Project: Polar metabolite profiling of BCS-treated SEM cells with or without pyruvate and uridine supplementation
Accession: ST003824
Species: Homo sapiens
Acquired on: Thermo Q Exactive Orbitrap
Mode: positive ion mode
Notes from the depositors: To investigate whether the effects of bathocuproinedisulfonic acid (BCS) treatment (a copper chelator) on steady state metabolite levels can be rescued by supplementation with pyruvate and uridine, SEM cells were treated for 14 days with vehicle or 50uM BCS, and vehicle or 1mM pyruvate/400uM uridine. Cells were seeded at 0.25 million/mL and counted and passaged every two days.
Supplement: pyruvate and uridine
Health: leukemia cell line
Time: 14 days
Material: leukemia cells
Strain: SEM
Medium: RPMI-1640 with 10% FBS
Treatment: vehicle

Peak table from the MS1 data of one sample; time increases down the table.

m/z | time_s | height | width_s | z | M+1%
367.096 | 558 | 1.8e5 | 13 | - | -
203.066 | 558 | 1.7e5 | 6 | - | -
483.107 | 558 | 1.6e5 | 6 | - | -
173.091 | 558 | 1.5e5 | 7 | - | -
235.633 | 558 | 1.4e5 | 10 | - | -
155.045 | 558 | 1.2e5 | 10 | - | -
230.065 | 558 | 9.3e4 | 21 | - | -
73.028 | 558 | 7.5e4 | 13 | - | -
560.053 | 558 | 7.5e4 | 9 | - | -
372.042 | 559 | 5.2e5 | 21 | - | -
70.029 | 559 | 3.0e5 | 10 | - | -
365.103 | 559 | 2.5e5 | 13 | - | -
317.077 | 559 | 2.0e5 | 9 | - | -
98.023 | 559 | 1.7e5 | 9 | - | -
323.143 | 559 | 1.6e5 | 12 | - | -
323.016 | 559 | 1.5e5 | 6 | - | -
172.116 | 559 | 1.3e5 | 19 | - | -
296.096 | 559 | 7.8e4 | 19 | - | -
619.032 | 559 | 7.6e4 | 9 | - | -
189.196 | 561 | 5.4e5 | 10 | - | -
551.072 | 561 | 5.4e5 | 22 | 1 | 28
567.048 | 561 | 5.3e5 | 34 | - | -
492.113 | 561 | 5.2e5 | 10 | - | -
155.042 | 561 | 4.5e5 | 15 | - | -
157.060 | 561 | 4.3e5 | 10 | - | -
457.156 | 561 | 1.2e5 | 12 | - | -
176.091 | 561 | 6.0e4 | 10 | - | -
335.090 | 562 | 5.0e5 | 35 | - | -
435.018 | 562 | 4.5e5 | 32 | - | -
376.036 | 562 | 4.1e5 | 13 | 2 | 43
416.065 | 562 | 3.2e5 | 13 | - | -
265.111 | 562 | 3.1e5 | 30 | - | -
375.051 | 562 | 2.6e5 | 32 | - | -
333.101 | 562 | 1.9e5 | 12 | - | -
303.081 | 562 | 1.7e5 | 10 | - | -
240.047 | 562 | 1.6e5 | 9 | - | -
207.061 | 562 | 1.1e5 | 10 | - | -
738.128 | 562 | 1.1e5 | 9 | - | -
167.081 | 562 | 1.0e5 | 18 | - | -
289.054 | 562 | 1.0e5 | 12 | - | -
139.075 | 562 | 7.3e4 | 21 | - | -
392.020 | 562 | 6.5e4 | 7 | - | -
83.270 | 562 | 6.0e4 | 7 | - | -
473.117 | 564 | 5.3e5 | 9 | - | -
398.014 | 564 | 2.9e5 | 12 | - | -
742.088 | 564 | 2.8e5 | 9 | - | -
333.105 | 564 | 2.7e5 | 13 | - | -
276.070 | 564 | 1.9e5 | 34 | - | -
433.106 | 564 | 1.9e5 | 12 | - | -
301.051 | 564 | 1.9e5 | 6 | - | -
172.060 | 564 | 1.7e5 | 15 | - | -
255.058 | 564 | 1.6e5 | 6 | - | -
101.016 | 564 | 1.4e5 | 27 | - | -
292.971 | 564 | 1.4e5 | 24 | - | -
575.030 | 564 | 1.3e5 | 16 | - | -
245.076 | 564 | 1.1e5 | 12 | - | -
559.054 | 564 | 1.0e5 | 9 | - | -
213.087 | 564 | 9.9e4 | 9 | - | -
96.044 | 564 | 9.5e4 | 18 | - | -
248.123 | 564 | 7.7e4 | 15 | - | -
185.117 | 564 | 6.7e4 | 15 | - | -
294.081 | 565 | 3.4e5 | 7 | - | -
323.107 | 565 | 3.2e5 | 18 | - | -
693.128 | 565 | 2.8e5 | 15 | - | -
250.091 | 565 | 2.7e5 | 15 | - | -
461.015 | 565 | 2.5e5 | 9 | - | -
212.052 | 565 | 2.4e5 | 6 | - | -
281.061 | 565 | 2.2e5 | 24 | - | -
233.026 | 565 | 2.0e5 | 6 | - | -
459.069 | 565 | 1.9e5 | 13 | - | -
188.055 | 565 | 1.7e5 | 10 | - | -
214.032 | 565 | 1.5e5 | 9 | - | -
417.042 | 565 | 1.4e5 | 10 | - | -
256.092 | 565 | 1.3e5 | 18 | - | -
566.058 | 565 | 1.1e5 | 12 | - | -
134.044 | 565 | 9.7e4 | 6 | - | -
219.995 | 565 | 9.6e4 | 9 | - | -
130.086 | 565 | 9.2e4 | 15 | - | -
190.082 | 565 | 9.0e4 | 19 | - | -
150.127 | 565 | 8.7e4 | 243 | - | -
138.055 | 565 | 8.6e4 | 38 | - | -
264.071 | 565 | 7.3e4 | 9 | - | -
141.091 | 565 | 5.3e4 | 18 | - | -
144.065 | 567 | 2.8e5 | 12 | - | -
120.044 | 567 | 1.8e5 | 10 | - | -
227.102 | 567 | 9.7e4 | 24 | - | -
361.170 | 567 | 9.5e4 | 9 | - | -
256.012 | 567 | 9.3e4 | 10 | - | -
544.173 | 567 | 9.2e4 | 15 | - | -
298.038 | 567 | 8.9e4 | 6 | - | -
128.070 | 567 | 8.7e4 | 42 | - | -
128.082 | 567 | 7.4e4 | 15 | - | -
427.097 | 567 | 5.7e4 | 7 | - | -
71.085 | 567 | 5.4e4 | 28 | - | -
180.086 | 568 | 5.3e5 | 13 | - | -
302.097 | 568 | 4.9e5 | 15 | 1 | 17
267.097 | 568 | 3.6e5 | 10 | - | -
164.091 | 568 | 1.8e5 | 22 | - | -
507.112 | 568 | 1.7e5 | 7 | - | -
221.003 | 568 | 1.1e5 | 6 | - | -
229.081 | 568 | 8.8e4 | 13 | - | -
142.086 | 568 | 6.3e4 | 19 | - | -
198.148 | 568 | 5.4e4 | 10 | - | -
227.113 | 570 | 3.0e5 | 13 | - | -
144.076 | 570 | 2.3e5 | 25 | - | -
101.059 | 570 | 1.9e5 | 21 | - | -
100.075 | 570 | 1.1e5 | 21 | - | -
160.133 | 570 | 1.1e5 | 62 | - | -
229.198 | 570 | 8.7e4 | 173 | - | -
369.052 | 570 | 7.0e4 | 10 | - | -
261.241 | 570 | 5.7e4 | 13 | - | -
211.132 | 570 | 5.3e4 | 9 | - | -
205.190 | 571 | 1.5e5 | 72 | - | -
177.159 | 571 | 1.2e5 | 22 | - | -
228.097 | 571 | 1.2e5 | 24 | - | -
253.104 | 571 | 1.1e5 | 130 | - | -
328.010 | 571 | 1.0e5 | 42 | - | -
444.377 | 571 | 7.8e4 | 15 | - | -
150.076 | 571 | 7.6e4 | 7 | - | -
175.071 | 571 | 7.1e4 | 7 | - | -
89.115 | 571 | 6.7e4 | 10 | - | -
197.117 | 571 | 4.9e4 | 9 | - | -
252.107 | 573 | 4.4e5 | 10 | - | -
152.047 | 573 | 3.9e5 | 516 | - | -
79.043 | 573 | 1.3e5 | 12 | - | -
228.231 | 573 | 1.0e5 | 16 | - | -
330.007 | 573 | 9.2e4 | 19 | - | -
190.049 | 573 | 8.3e4 | 15 | - | -
167.033 | 573 | 8.2e4 | 10 | - | -
684.195 | 573 | 8.0e4 | 68 | - | -
181.122 | 573 | 7.8e4 | 19 | - | -
380.165 | 573 | 7.3e4 | 16 | - | -
299.111 | 573 | 6.6e4 | 9 | - | -
314.145 | 573 | 6.0e4 | 10 | - | -
680.471 | 573 | 5.1e4 | 9 | - | -
278.086 | 574 | 5.3e5 | 9 | - | -
358.070 | 574 | 2.8e5 | 12 | - | -
479.129 | 574 | 2.0e5 | 7 | - | -
244.165 | 574 | 1.7e5 | 18 | - | -
480.112 | 574 | 1.4e5 | 9 | - | -
332.077 | 574 | 1.3e5 | 9 | - | -
187.180 | 574 | 1.2e5 | 25 | - | -
194.084 | 574 | 1.2e5 | 19 | - | -
377.048 | 574 | 1.0e5 | 9 | - | -
339.063 | 574 | 1.0e5 | 7 | - | -
118.122 | 574 | 1.0e5 | 62 | - | -
196.060 | 574 | 1.0e5 | 9 | - | -
279.179 | 574 | 1.0e5 | 22 | - | -
167.106 | 574 | 9.7e4 | 281 | - | -
374.043 | 574 | 9.4e4 | 7 | - | -
170.092 | 574 | 9.1e4 | 19 | - | -
434.332 | 574 | 7.7e4 | 13 | - | -
448.348 | 574 | 7.5e4 | 9 | - | -
222.112 | 574 | 6.5e4 | 7 | - | -
371.040 | 576 | 4.6e5 | 13 | - | -
134.117 | 576 | 4.4e5 | 25 | - | -
295.112 | 576 | 3.5e5 | 27 | - | -
192.024 | 576 | 3.2e5 | 9 | - | -
146.165 | 576 | 2.5e5 | 19 | - | -
153.070 | 576 | 2.4e5 | 12 | - | -
100.087 | 576 | 2.0e5 | 15 | - | -
89.054 | 576 | 2.0e5 | 9 | - | -
333.059 | 576 | 1.9e5 | 7 | - | -
107.065 | 576 | 1.6e5 | 12 | - | -
145.097 | 576 | 1.5e5 | 10 | - | -
333.175 | 576 | 1.5e5 | 7 | - | -
260.076 | 576 | 1.1e5 | 7 | - | -
177.054 | 576 | 7.3e4 | 9 | - | -
327.076 | 576 | 6.7e4 | 16 | - | -
253.179 | 576 | 6.1e4 | 22 | - | -
99.055 | 576 | 5.8e4 | 10 | - | -
317.081 | 577 | 4.4e5 | 12 | - | -
537.040 | 577 | 3.4e5 | 28 | 1 | 29
226.037 | 577 | 2.1e5 | 12 | - | -
242.076 | 577 | 1.6e5 | 9 | - | -
198.052 | 577 | 1.5e5 | 10 | - | -
254.018 | 577 | 1.3e5 | 7 | - | -
75.031 | 577 | 1.2e5 | 12 | - | -
85.052 | 577 | 1.2e5 | 7 | - | -
168.123 | 577 | 1.1e5 | 727 | - | -
239.127 | 577 | 1.0e5 | 84 | - | -
202.180 | 577 | 1.0e5 | 67 | - | -
214.180 | 577 | 9.1e4 | 10 | - | -
115.075 | 577 | 8.4e4 | 30 | - | -
280.161 | 577 | 8.1e4 | 15 | - | -
386.190 | 577 | 7.7e4 | 9 | - | -
125.096 | 577 | 6.3e4 | 10 | - | -
122.096 | 579 | 4.4e5 | 241 | - | -
263.086 | 579 | 2.5e5 | 13 | - | -
86.095 | 579 | 2.2e5 | 4 | - | -
148.107 | 579 | 2.2e5 | 9 | - | -
89.107 | 579 | 2.1e5 | 16 | - | -
388.110 | 579 | 1.6e5 | 10 | - | -
280.135 | 579 | 1.5e5 | 37 | - | -
421.109 | 579 | 1.3e5 | 6 | - | -
250.050 | 579 | 1.3e5 | 13 | - | -
721.500 | 579 | 1.2e5 | 39 | - | -
272.137 | 579 | 1.2e5 | 45 | - | -
663.449 | 579 | 8.8e4 | 62 | - | -
129.138 | 579 | 8.5e4 | 19 | - | -
